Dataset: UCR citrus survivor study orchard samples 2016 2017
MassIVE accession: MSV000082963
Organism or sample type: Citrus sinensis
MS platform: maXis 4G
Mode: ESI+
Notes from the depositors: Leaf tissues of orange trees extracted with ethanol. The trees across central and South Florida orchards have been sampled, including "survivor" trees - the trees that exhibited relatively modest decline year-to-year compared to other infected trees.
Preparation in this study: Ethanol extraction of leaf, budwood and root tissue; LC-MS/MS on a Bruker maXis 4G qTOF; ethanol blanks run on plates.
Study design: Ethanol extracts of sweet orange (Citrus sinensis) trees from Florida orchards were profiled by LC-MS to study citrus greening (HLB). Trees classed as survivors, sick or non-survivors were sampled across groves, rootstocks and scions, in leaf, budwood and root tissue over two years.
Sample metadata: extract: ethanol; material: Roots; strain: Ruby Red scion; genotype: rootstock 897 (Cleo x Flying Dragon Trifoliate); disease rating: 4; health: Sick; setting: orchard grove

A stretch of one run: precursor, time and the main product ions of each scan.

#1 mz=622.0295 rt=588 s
622.0259:100 540.0134:10 391.9848:7 274.9360:7 558.0218:7 413.9734:6 327.2020:5 115.0800:5 339.1087:5 393.9763:5 245.9312:5 204.9732:5 559.7338:5 210.9192:4 351.9725:4 163.9798:4 221.9700:4 267.9356:4

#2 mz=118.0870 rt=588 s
118.0867:100 113.9515:7

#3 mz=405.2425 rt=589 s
255.1015:100 189.0517:88 405.2426:83 281.1216:53 190.0612:34 163.1486:30 175.0414:27 243.1016:26 269.1118:23 187.0368:22 327.6803:19 325.1839:18 323.1627:17 137.1016:16 162.1439:16 203.0771:14 95.0863:14 237.0726:14

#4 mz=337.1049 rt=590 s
337.1060:100 306.1870:10 288.1652:9 319.2573:7 310.8414:7 335.2685:6 152.8950:6 310.0710:5 223.0580:5 314.9015:5 149.0262:4 317.1746:4 332.2174:4 312.0237:3 324.0923:3

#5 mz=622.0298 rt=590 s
622.0291:100 269.9373:13 538.7116:13 540.0005:11 414.9784:10 455.9901:10 105.0721:8 478.0109:8 619.4254:8 239.0681:7 407.2980:7 227.0318:7 267.9284:7 388.9529:7 205.9736:7 241.1266:7 407.8511:7 339.1020:7

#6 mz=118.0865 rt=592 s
118.0861:100 114.0237:8

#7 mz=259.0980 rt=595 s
259.1010:100 229.0435:20 235.9028:20 222.9045:14 252.9135:14 142.0799:13 253.9084:12 230.8943:11 226.1591:10 211.9024:10 128.9862:9 193.9168:9 156.8891:9 216.8887:9 227.0669:9 257.2629:8 232.8750:7 199.0344:6

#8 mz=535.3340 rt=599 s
252.1756:100 253.1791:22 196.1104:18 535.3348:11 181.0875:8 195.1078:7 478.3383:7 515.2877:6 250.1626:6 454.7328:6 477.3305:5 252.1357:5 405.7377:5 304.1314:5 533.3359:5 180.0814:5 337.1000:5 470.8488:5

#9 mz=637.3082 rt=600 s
637.3070:100 581.2405:29 337.0248:27 582.2505:23 525.1764:21 393.0823:21 396.2591:17 227.0463:16 581.1640:14 203.0644:13 166.0523:11 555.2883:9 183.1825:7 273.7773:7 376.0367:7 386.8182:7 424.2520:7 508.8780:7

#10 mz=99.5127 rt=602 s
97.0089:100 97.0265:49 96.0053:40

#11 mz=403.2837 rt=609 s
403.2842:100 283.8215:13 345.1122:13 80.9533:11 131.0508:11 244.1082:11 175.0387:11 237.0839:11 107.0845:10 214.1704:9 355.3248:9 203.1792:9 316.8271:9 318.9005:9 189.0519:8 273.7625:8 302.8466:8 321.0139:8

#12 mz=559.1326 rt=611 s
559.1325:100 373.0981:18 357.0699:10 225.0582:9 223.0620:8 300.0620:8 287.0020:6 299.0691:6 371.1156:6 224.0575:4 355.0700:4 356.0670:4 226.0461:4 209.0851:4 285.0180:4 372.1005:3 374.0928:3 372.9816:3

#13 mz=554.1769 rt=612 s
371.1012:100 223.0636:54 225.0433:37 355.0670:36 372.1022:34 299.0627:32 285.0086:21 207.0310:13 297.0828:12 281.0513:11 373.0960:10 356.0728:10 227.0418:10 226.0452:9 357.0716:9 266.9961:8 224.0645:8 300.0747:7

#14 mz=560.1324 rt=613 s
560.1321:100 374.1020:9 223.0628:8 225.0639:7 224.0687:6 358.0781:4 226.0463:4 298.0820:3 373.1016:3 302.0582:3 375.0903:3 359.0648:3 372.0915:3 287.9930:3 357.0632:2 96.0616:2 269.9908:2 227.0615:2

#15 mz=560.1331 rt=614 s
560.1317:100 374.1057:17 226.0481:13 227.0460:10 373.1077:9 228.0395:7 225.0554:6 371.1067:6 375.0870:5 372.1038:5 224.0684:5 301.0578:5 287.0101:4 299.0831:4 557.4409:4 357.0681:4 373.1551:4 302.0641:4

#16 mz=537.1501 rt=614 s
371.0993:100 355.0723:64 223.0696:62 299.0653:56 372.1073:53 225.0412:52 285.0070:52 252.1749:50 286.0074:36 356.0724:33 196.1137:30 373.0956:28 297.0839:27 266.9962:25 300.0623:25 282.0554:21 251.0631:19 281.0528:19

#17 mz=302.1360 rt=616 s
284.2972:100 302.1377:73 285.2947:23 279.9082:12 175.0311:9 162.9135:7 207.1374:7 291.7735:7 113.0553:7 233.9128:7 261.8917:7 180.9191:6 245.8951:6 262.8421:5 286.3026:4

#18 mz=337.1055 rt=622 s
337.1056:100 310.8495:12 310.0744:10 232.8978:7 81.0714:6 97.0632:6 135.0815:5 320.2409:5 147.1253:5 245.0721:5 251.8778:5 171.1147:4 190.8994:4 219.1462:4 297.1412:4 260.2517:4 85.0994:3 235.2077:3

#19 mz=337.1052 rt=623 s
337.1048:100 232.8823:18 312.1940:14 185.0072:13 155.1815:12 259.0885:12 158.1633:11 311.8973:11 227.1174:11 242.8853:10 335.1922:10 290.2126:9 114.9789:9 149.0974:7 312.9907:7 331.3199:6 319.2051:5

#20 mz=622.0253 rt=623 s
310.3112:100 622.0291:35 311.3110:24 293.2828:14 275.2715:8 83.0851:5 198.1850:5 139.1135:5 111.1131:5 163.1517:5 312.3183:5 142.1207:4 149.1355:4

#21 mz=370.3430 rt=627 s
310.3100:100 329.2923:38 311.3138:25 128.1113:25 329.7910:22 368.2409:16 298.1367:16 161.1314:13 210.1319:13 278.0312:13 185.0656:12 127.1573:10 170.1560:10 82.0719:9 176.0069:9 152.1424:8 236.0686:8 368.1957:8

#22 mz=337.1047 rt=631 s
337.1071:100 168.8713:13 290.8507:13 311.8635:12 181.0461:11 277.1396:11 226.9496:11 252.8832:11 308.8891:11 224.1707:10 252.7895:10 107.9694:9 291.8625:9 282.8076:8 204.1763:8 310.8473:8 241.0778:7 335.1988:7

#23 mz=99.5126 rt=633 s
97.0111:100 94.0965:16 89.0041:14 88.0059:12 92.9447:11

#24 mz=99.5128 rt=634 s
97.0113:100 78.9982:48 96.9333:36 80.0492:34 87.9641:26

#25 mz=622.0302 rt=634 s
310.3117:100 622.0280:34 311.3155:22 293.2852:13 312.3226:5

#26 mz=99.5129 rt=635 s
97.0089:100 88.0061:40 89.0030:24 97.0810:22 88.0243:20 82.9945:17 96.0094:13

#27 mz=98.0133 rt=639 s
98.0128:100 96.0093:23

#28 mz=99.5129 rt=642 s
99.5138:100 97.0093:87

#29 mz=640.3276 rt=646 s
166.0515:100 640.3231:84 396.2563:81 203.0704:76 204.0772:31 187.0392:25 150.0522:17 328.1841:16 397.2505:14 234.1094:14 121.0295:13 122.1053:8 397.2855:8 323.0808:8 161.1303:7 121.0956:7 636.7244:7 181.0916:7

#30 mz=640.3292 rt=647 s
640.3252:100 396.2529:66 166.0508:53 328.1902:20 203.0693:19 204.0737:11 175.0339:11 579.5557:9 203.0328:8 189.0960:8 397.2561:8 159.1109:7 360.2307:7 188.9122:7 161.1358:7 501.7771:7 172.1042:6 266.1542:6

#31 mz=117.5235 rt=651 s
112.0158:100 104.0145:90 94.9440:86 74.9386:79

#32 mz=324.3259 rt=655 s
324.3246:100 307.3018:41 308.3006:34 210.8827:33 97.1027:30 261.9010:28 279.9033:26 81.0711:22 135.1163:21 82.0738:21 238.8788:20 302.9513:18 125.0947:17 111.0884:16 233.8960:16 284.9529:15 234.8294:14 97.0685:14

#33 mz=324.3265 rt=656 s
324.3258:100 261.8960:46 282.2872:18 279.9053:13 256.8963:12 204.8700:12 97.0644:11 212.2001:11 239.2501:11 83.0889:10 215.8951:10 86.0615:10 282.2243:10 307.3036:10 238.8741:10 251.9202:10 281.8988:9 191.1795:9

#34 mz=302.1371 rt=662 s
302.1364:100 257.9110:14 80.0502:11 175.0434:10 235.8973:9 254.8336:8 265.2476:7 254.8757:7 296.9269:7 243.8604:6 194.8704:5 279.2495:5

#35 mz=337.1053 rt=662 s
337.1039:100 288.8936:15 226.9126:9 162.9103:8 335.1857:8 117.9597:7 174.8967:7 141.1627:7 238.0304:6 249.9109:6 125.1281:5 229.9045:5 313.8978:5 209.9482:5 216.8726:5 314.1241:5

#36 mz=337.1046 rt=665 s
337.1047:100 298.3165:9 335.1834:7 111.1182:5 330.8227:4 302.9304:4 249.0669:4 321.3158:3 160.9906:3 140.9541:3 239.0463:3 299.1394:3 310.0982:3 315.8976:3 301.2892:3 312.1630:3 297.9369:2 298.0404:2

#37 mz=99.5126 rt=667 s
97.0097:100 88.0072:50 98.0044:30 97.9861:12

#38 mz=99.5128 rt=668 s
97.0108:100 88.0044:77 98.0069:24 79.0180:14 89.0038:12

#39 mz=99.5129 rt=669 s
97.0094:100 88.0215:20 88.0782:19

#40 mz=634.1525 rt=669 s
634.1528:100 338.1028:15 299.0641:10 373.0855:8 587.2548:8 372.1019:7 375.1081:7 226.0438:7 223.0698:6 301.0573:6 374.1161:6 224.0663:6 300.0657:5 225.0528:5 357.0597:5 285.0253:5 447.1172:5 446.1096:5

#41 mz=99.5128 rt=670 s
97.0109:100 88.0050:95 87.8843:26 96.0106:25 98.0042:22 88.0253:20 81.0442:17

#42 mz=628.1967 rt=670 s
371.1006:100 355.0712:91 225.0435:65 223.0647:53 299.0621:53 285.0078:29 373.1009:25 297.0790:22 356.0665:21 359.0257:20 445.1223:19 372.1071:17 281.0506:14 374.0993:14 226.0456:14 357.0677:13 446.1191:11 373.0673:11

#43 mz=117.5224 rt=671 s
76.9341:100 94.9434:48

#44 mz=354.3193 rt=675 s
312.3274:100 331.3022:27 354.3218:15 313.3290:12 332.3180:6 325.8131:6 143.0899:4 157.1010:4

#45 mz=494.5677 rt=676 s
494.5665:100 414.2703:5 445.7393:4 184.0691:4 448.7270:3 172.0302:3 451.2561:3 210.0433:3 493.0590:3 268.8214:3 270.3138:3 325.0896:3 374.7148:3 157.1292:2 429.2587:2 198.0225:2 375.4561:2 432.7416:2

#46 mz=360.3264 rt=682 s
360.3271:100 184.8890:10 314.0335:9 140.0320:9 173.0201:8 212.0909:8 117.9569:7 225.1653:7 231.8749:7 119.9568:6 322.8082:6 224.1090:6 115.9707:6 323.1664:6 358.3757:6 294.8043:4 353.8834:4

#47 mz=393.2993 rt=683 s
393.2987:100 115.9630:14 87.0794:9 317.2059:7 302.7744:6 371.8109:6 203.8688:6 149.0114:5 190.9069:5 388.6706:5 117.9555:5 174.0103:5 186.0005:5 275.9164:5 198.0440:4 387.7565:4 290.9430:4 117.8732:4

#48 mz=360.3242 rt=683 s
360.3216:100 353.8311:16 191.0261:11 355.8101:9 225.1085:7 299.1623:7 332.8047:6 179.0010:6 288.1580:5 337.8137:5 330.8113:5

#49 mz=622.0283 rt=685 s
622.0298:100 393.9783:16 273.1698:10 124.1022:10 451.3802:9 369.7715:9 619.3528:9 132.9887:7 351.9605:7 609.4163:7 303.1887:7 207.9617:7 220.1633:6 269.0209:6 272.9423:6 269.9485:6 521.1232:6 123.0861:5

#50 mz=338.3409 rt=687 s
338.3358:100 153.1263:20 303.2992:17 142.1247:16 210.1213:15 184.8904:14 211.0874:13 97.0626:12 322.2267:12 135.0033:11 111.1181:11 149.1329:11 184.1696:9 172.1797:9 300.8734:8 125.1137:7 207.2123:7 321.3193:7

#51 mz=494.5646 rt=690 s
494.5635:100 242.2846:6 474.3259:5 376.6660:4 353.2466:3 174.9552:3 472.4463:3 270.2484:3 161.8390:3 241.0563:3 284.8156:3 380.8096:2 450.7435:2 454.6611:2 477.0266:2 238.9034:2 373.0027:2 312.1541:2

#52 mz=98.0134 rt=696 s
88.0048:100 98.0161:100

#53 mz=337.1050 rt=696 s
337.1069:100 167.9177:12 97.1000:11 228.9406:10 84.1201:10 288.8459:10 335.2363:10 191.1756:8 167.1416:7 206.1389:7 326.9158:7 321.3063:6 274.8330:6 290.8652:6 258.7282:5 279.0945:5 297.3377:5

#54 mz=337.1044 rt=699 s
337.1037:100 235.0668:17 312.8821:15 81.0702:14 295.1589:12 167.0390:12 156.8913:11 246.8582:11 125.1347:11 302.8319:10 319.2864:10 235.1306:10 331.9245:10 309.9474:8 191.1431:7 313.8758:7 317.0060:5

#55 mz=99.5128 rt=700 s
88.0036:100 98.0070:96 97.0149:82 90.1042:25 74.9386:18

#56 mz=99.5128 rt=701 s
97.0089:100 98.0077:46 88.0010:13 92.9488:11 84.9454:9

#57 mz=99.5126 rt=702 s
97.0101:100 98.0080:37 89.0023:24 83.0791:20 96.9554:9

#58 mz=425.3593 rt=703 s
425.3582:100 237.0525:10 386.2337:9 227.8619:9 149.0943:8 133.0870:7 381.4262:7 117.9615:7 285.8148:6 379.7904:6 298.0353:6 360.2120:6 365.7563:6 394.7374:6 358.7861:6 378.7504:6 378.8003:6 344.2059:5

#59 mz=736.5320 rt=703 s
736.5334:100 733.8506:7 123.0910:6 360.7951:6 536.4763:6 224.1761:6 346.2513:6 432.7674:5 595.3737:5 619.2544:5 482.3013:5 173.1007:5 647.5874:5 263.1940:5 593.3916:5 734.0004:5 184.0704:5 308.1993:5

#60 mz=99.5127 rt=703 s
97.0107:100 89.0069:30 88.0042:18 97.9998:18

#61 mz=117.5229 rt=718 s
112.9527:100 76.9291:58 112.9326:50 74.9364:46 92.9446:22

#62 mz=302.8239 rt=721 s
162.9065:100 279.9054:69 252.9093:47 260.9034:39 269.1340:39 251.2001:37 265.2195:37 163.9083:35 240.9987:32 301.2106:29 239.1075:28 80.9475:27 211.8905:27 281.8962:24 148.0887:17 236.8959:15 301.2885:15

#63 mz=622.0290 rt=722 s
622.0284:100 619.3617:12 618.4250:11 203.9934:9 208.8002:9 247.1625:9 477.9857:9 102.1042:8 353.9003:8 245.9380:8 87.0402:7 291.9380:7 329.9660:7 144.0760:7 574.6225:7 89.0579:7 475.9805:7 428.7159:6

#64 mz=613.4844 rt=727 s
613.4918:100 284.8151:27 261.2197:26 365.3343:24 595.4711:21 611.8826:19 588.3878:18 115.0679:18 335.2592:17 163.1469:16 443.8025:16 521.4322:16 566.5397:16 349.7292:16 121.0379:15 225.1654:14 489.6909:14 572.6006:14

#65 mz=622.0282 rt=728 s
622.0275:100 540.0004:15 190.9016:13 228.8107:12 90.9753:8 290.8447:7 316.9586:7 245.2234:6 620.1682:6 274.0801:6 468.2894:6 475.9967:6 488.7786:6 413.9735:5 131.0993:5 235.1539:5 242.1614:5 391.2292:5

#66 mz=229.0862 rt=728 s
175.0398:100 186.9796:67 119.9773:63 163.9632:52 213.0579:42 214.0641:38 187.0368:36 187.0708:36 201.0509:27 142.9893:26 144.9915:23 204.9977:23 142.0726:21 160.0488:21 170.0714:21 159.0418:20 174.0205:20 188.9072:20

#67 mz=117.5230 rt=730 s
94.9445:100 76.9331:95 112.9557:55

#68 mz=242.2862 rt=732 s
242.2849:100 149.0779:10 97.0965:10 210.8833:10 221.2219:10 189.0633:9 189.0444:9 187.0387:8 156.9877:8 200.2012:8 149.1037:7 154.0784:7 131.0495:6 199.1021:6 213.0424:6 220.0242:5 228.8970:4

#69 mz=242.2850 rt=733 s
223.1084:100 202.8963:89 233.9448:72 85.1034:69 201.9587:69 133.9718:64 191.0464:64 98.1042:58 161.9683:58 187.0182:58 195.0166:58 203.8891:56 188.0910:47

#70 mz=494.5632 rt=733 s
494.5658:100 450.8939:3 284.8129:3 178.9259:3 253.9329:2 451.7038:2 366.4352:2 243.0082:2 120.9853:2 271.2833:2 150.0992:2 491.2828:2 437.8444:2 190.9098:2 270.3248:2 456.7913:2 490.7996:2 158.9144:1

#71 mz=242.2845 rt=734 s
242.2828:100 202.9916:14 216.1686:13 192.8684:11 158.0995:11 182.0662:10 83.0874:8 219.9756:8 139.0879:8 175.0386:8 134.9741:7 162.9043:5

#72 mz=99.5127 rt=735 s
97.0087:100 88.0035:15 89.0030:15 74.9312:9 98.0040:8

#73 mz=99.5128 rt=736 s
88.0048:100 97.0106:73 98.0067:65 92.9516:27

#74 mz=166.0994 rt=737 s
166.0989:100 124.0874:38 125.0723:15 122.0744:12 126.0906:12 148.0833:9 84.0545:6
